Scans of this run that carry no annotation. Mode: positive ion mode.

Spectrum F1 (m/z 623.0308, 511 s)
331.953 26
393.970 30
413.976 20
415.970 17
455.987 28
475.993 26
477.989 44
540.004 72
558.016 30
623.029 100

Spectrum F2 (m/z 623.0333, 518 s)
331.955 24
393.972 40
413.975 20
415.972 20
455.987 30
475.994 34
477.990 44
540.008 71
558.018 24
623.032 100

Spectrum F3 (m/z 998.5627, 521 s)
925.547 1
953.537 1
981.535 1
982.539 1
984.547 1
985.546 1
996.547 7
998.562 100

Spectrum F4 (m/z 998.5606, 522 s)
925.545 1
954.537 1
981.535 2
982.536 1
984.548 1
985.549 1
996.546 6
998.560 100

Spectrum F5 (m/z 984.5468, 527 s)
911.531 2
912.536 1
939.526 1
940.526 1
967.523 2
968.524 1
984.547 100

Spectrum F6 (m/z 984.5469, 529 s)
911.530 2
912.533 1
939.526 1
940.525 1
967.521 2
968.524 1
984.547 100

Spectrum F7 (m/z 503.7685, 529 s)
70.066 4
86.097 4
112.088 6
156.174 8
341.837 22
342.171 7
346.174 4
493.276 4
503.767 100

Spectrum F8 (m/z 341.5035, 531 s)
326.828 81
329.823 61
335.830 100

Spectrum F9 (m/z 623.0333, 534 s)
331.952 20
351.962 20
393.971 40
413.978 27
455.986 22
475.992 29
477.989 42
540.005 72
558.017 34
623.032 100

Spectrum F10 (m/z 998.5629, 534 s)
925.544 1
981.536 1
982.538 1
996.545 3
998.560 100

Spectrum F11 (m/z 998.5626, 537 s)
925.547 1
953.542 1
981.540 1
982.540 1
984.548 1
996.547 3
998.561 100

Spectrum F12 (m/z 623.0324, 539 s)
331.955 24
351.961 22
393.970 38
413.981 22
455.987 23
475.993 31
477.989 37
540.007 67
558.016 31
623.031 100

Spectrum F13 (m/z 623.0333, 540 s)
331.954 26
351.960 19
393.971 42
413.978 22
455.988 24
475.994 27
477.991 33
540.006 67
558.019 25
623.031 100

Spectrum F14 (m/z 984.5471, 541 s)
911.531 2
912.536 1
939.527 1
940.526 1
967.523 2
968.525 1
984.547 100

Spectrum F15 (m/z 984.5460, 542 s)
911.532 1
912.533 1
939.526 1
940.525 1
967.522 2
968.524 1
984.547 100

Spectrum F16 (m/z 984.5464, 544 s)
911.530 1
912.536 1
939.526 1
940.526 1
967.520 2
968.524 1
984.547 100

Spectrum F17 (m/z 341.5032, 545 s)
70.065 50
156.175 33
326.828 44
335.829 100

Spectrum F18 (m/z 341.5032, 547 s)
70.065 47
112.087 52
156.175 67
317.165 55
326.831 60
335.830 100

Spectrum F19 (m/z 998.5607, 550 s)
981.540 2
984.549 1
996.550 4
998.561 100

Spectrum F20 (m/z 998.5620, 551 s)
984.545 2
996.546 4
998.561 100

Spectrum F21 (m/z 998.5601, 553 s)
981.535 2
984.545 2
996.545 5
998.559 100

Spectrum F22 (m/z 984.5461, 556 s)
911.531 2
912.537 1
939.525 1
940.526 1
967.522 2
968.525 1
984.547 100

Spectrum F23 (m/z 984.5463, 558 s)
911.530 1
912.535 1
939.524 1
940.528 1
967.523 2
968.526 1
984.546 100

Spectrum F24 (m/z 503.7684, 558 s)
70.065 3
112.087 4
156.174 5
341.836 8
342.171 5
503.767 100

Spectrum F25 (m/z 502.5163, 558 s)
70.065 38
112.088 58
156.175 78
341.837 100
491.772 46
492.271 40
492.774 81
493.277 39
500.290 59
500.786 50

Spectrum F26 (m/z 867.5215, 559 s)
128.071 4
434.303 17
435.306 4
487.331 3
505.338 15
506.343 6
677.420 4
849.505 13
850.506 5
867.516 100

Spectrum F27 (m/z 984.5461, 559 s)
911.530 2
912.534 1
939.523 1
940.526 1
967.522 2
968.522 1
984.546 100

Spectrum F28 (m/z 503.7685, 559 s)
112.087 3
156.175 8
341.836 9
342.171 4
493.277 3
503.767 100

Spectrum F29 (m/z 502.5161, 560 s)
70.065 45
86.096 37
112.087 50
156.174 70
341.838 100
342.172 26
492.775 66
493.278 49
500.285 44
500.787 50

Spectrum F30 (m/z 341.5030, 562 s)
70.065 6
326.494 5
335.499 8
335.833 7
341.503 100

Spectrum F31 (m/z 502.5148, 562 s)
86.097 26
112.087 28
156.175 55
341.838 100
342.171 30
492.778 69
500.284 32

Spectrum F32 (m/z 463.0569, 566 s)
160.043 12
168.989 13
169.973 19
187.984 24
226.977 10
243.026 22
302.971 13
343.999 41
387.988 12
463.056 100

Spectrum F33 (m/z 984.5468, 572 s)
911.530 1
912.530 1
939.523 1
940.526 1
967.520 2
968.525 1
984.545 100

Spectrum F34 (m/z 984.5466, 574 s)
911.528 1
967.520 2
968.527 1
984.545 100

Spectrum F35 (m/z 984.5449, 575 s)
112.087 1
309.244 1
967.518 2
984.545 100

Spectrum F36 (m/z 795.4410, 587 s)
100.039 6
126.017 6
235.132 7
392.222 6
420.215 11
438.227 12
475.259 5
493.269 9
511.280 100
512.282 31

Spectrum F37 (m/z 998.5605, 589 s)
229.144 2
484.266 2
485.274 2
998.561 100

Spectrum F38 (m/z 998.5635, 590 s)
484.268 2
485.269 1
998.561 100

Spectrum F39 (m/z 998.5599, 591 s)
309.243 1
484.267 2
485.272 1
981.536 2
998.561 100

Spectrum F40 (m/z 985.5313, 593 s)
158.092 1
175.118 1
985.532 100

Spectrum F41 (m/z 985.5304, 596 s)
175.119 1
985.530 100

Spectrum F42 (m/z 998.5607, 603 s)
925.548 1
926.550 1
953.545 1
981.535 2
982.540 1
998.560 100

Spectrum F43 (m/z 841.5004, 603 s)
131.049 7
208.960 23
210.958 9
408.288 20
459.256 14
461.313 6
479.324 18
823.492 11
824.496 5
841.502 100

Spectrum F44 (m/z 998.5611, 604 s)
925.545 1
953.540 1
954.538 1
981.537 1
982.541 1
998.561 100

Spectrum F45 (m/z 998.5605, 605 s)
925.545 1
926.548 1
953.539 1
954.541 1
981.536 2
982.537 1
998.561 100

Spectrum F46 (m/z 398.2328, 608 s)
85.101 4
95.086 7
98.984 4
109.101 5
216.063 5
226.216 10
257.210 100
258.214 13
337.175 6
380.220 9

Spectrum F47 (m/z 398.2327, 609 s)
85.101 4
95.085 7
109.101 5
155.010 3
183.175 4
226.216 12
257.211 100
258.214 15
337.177 7
380.220 9

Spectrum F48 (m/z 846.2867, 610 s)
131.049 38
208.959 100
210.957 94
214.119 19
246.145 14
303.001 12
459.256 100
460.259 22
844.285 30
846.285 33

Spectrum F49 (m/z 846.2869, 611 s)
131.049 41
208.960 100
210.958 95
214.119 18
246.145 11
303.001 11
459.257 73
460.260 17
844.288 24
846.286 28

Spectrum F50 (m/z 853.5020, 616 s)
148.088 5
360.264 5
402.277 4
420.286 21
421.290 4
491.322 19
492.325 5
835.491 10
836.498 4
853.502 100

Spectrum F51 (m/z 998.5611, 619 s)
981.537 2
998.562 100

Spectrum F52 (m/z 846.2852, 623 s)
131.049 39
208.959 100
210.957 95
214.119 18
246.145 12
303.001 12
459.256 81
460.259 18
844.286 21
846.285 25

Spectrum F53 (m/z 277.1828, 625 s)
83.086 9
95.085 5
245.157 100
246.160 16
277.183 12

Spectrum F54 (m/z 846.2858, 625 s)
131.049 36
208.960 93
210.957 88
214.118 18
246.145 13
457.111 10
459.256 100
460.259 25
844.286 28
846.285 31

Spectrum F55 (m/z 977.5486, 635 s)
311.258 72
312.262 13
459.264 4
477.275 17
478.278 5
483.272 4
495.285 100
496.288 29
497.291 5
977.547 7

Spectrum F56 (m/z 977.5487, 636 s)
183.076 5
311.258 74
312.262 14
459.265 4
477.275 17
478.278 5
483.271 5
495.285 100
496.288 31
977.549 8

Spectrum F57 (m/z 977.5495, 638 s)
183.077 5
311.258 67
312.262 13
459.264 5
477.275 18
478.278 6
483.272 6
495.285 100
496.289 31
977.549 8

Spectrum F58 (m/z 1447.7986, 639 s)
311.258 100
312.262 19
447.251 11
448.255 2
465.262 12
466.265 3
483.272 16
484.276 4
965.536 18
966.539 9

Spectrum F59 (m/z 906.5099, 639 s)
216.063 4
252.233 4
271.227 7
283.227 73
284.232 12
363.193 3
406.236 5
412.246 3
424.246 100
425.249 19

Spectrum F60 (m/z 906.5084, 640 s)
216.063 3
252.232 5
271.228 5
283.227 69
284.230 12
363.194 3
406.236 5
424.246 100
425.250 19
426.253 3

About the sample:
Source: Pseudoalteromonas
MS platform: impact II
Preparation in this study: Ethyl acetate extraction of cultures (solid phase extraction C18 for Burkholderia); reverse phase C18 LC-MS on a Bruker impact II, positive electrospray; sulfadimethoxine internal standard.
Extract: dried (lyophilized) material
Material: bacterial culture from coral isolate
MassIVE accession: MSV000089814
